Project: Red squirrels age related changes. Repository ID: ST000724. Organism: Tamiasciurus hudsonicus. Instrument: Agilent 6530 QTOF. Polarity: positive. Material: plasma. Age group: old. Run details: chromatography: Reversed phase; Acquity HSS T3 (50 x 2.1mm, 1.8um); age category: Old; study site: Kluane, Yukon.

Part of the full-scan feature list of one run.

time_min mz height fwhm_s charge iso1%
0.78 263.008 3.2e3 5 - -
0.79 261.009 7.2e3 4 - -
0.79 82.943 4.2e3 5 - -
0.79 171.021 3.5e3 5 - -
0.79 267.056 3.1e3 5 - -
0.80 157.009 6.9e3 6 - -
0.80 373.025 3.3e3 5 - -
0.80 76.074 3.2e3 4 - -
0.81 80.947 9.3e3 6 - -
0.81 194.022 7.8e3 8 - -
0.81 156.072 4.7e3 6 - -
0.81 315.064 3.4e3 6 - -
0.81 192.960 3.4e3 4 - -
0.82 164.919 5.5e3 8 - -
0.82 334.067 5.2e3 5 - -
0.82 247.019 5.0e3 4 - -
0.82 176.109 3.0e3 8 - -
0.83 198.090 3.0e3 7 - -
0.84 197.006 4.8e3 4 - -
0.84 231.084 4.8e3 4 - -
0.84 233.983 3.1e3 6 - -
0.84 339.089 3.0e3 9 1 30
0.84 113.023 5.1e3 4 - -
0.84 91.038 4.1e3 4 - -
0.84 102.054 3.7e3 8 - -
0.84 63.044 3.2e3 4 - -
0.85 84.044 1.4e4 4 - -
0.85 147.113 1.0e4 6 - -
0.85 142.938 6.4e3 14 - -
0.85 83.020 3.9e3 6 - -
0.85 325.043 3.0e3 4 - -
0.86 308.103 1.3e4 4 - -
0.86 174.023 1.0e4 3 - -
0.86 170.073 5.8e3 6 - -
0.86 280.094 3.0e3 5 - -
0.87 143.117 7.8e3 5 - -
0.87 259.092 4.4e3 4 - -
0.87 354.077 4.0e3 3 - -
0.89 166.082 7.8e3 4 - -
0.89 162.052 7.5e3 8 - -
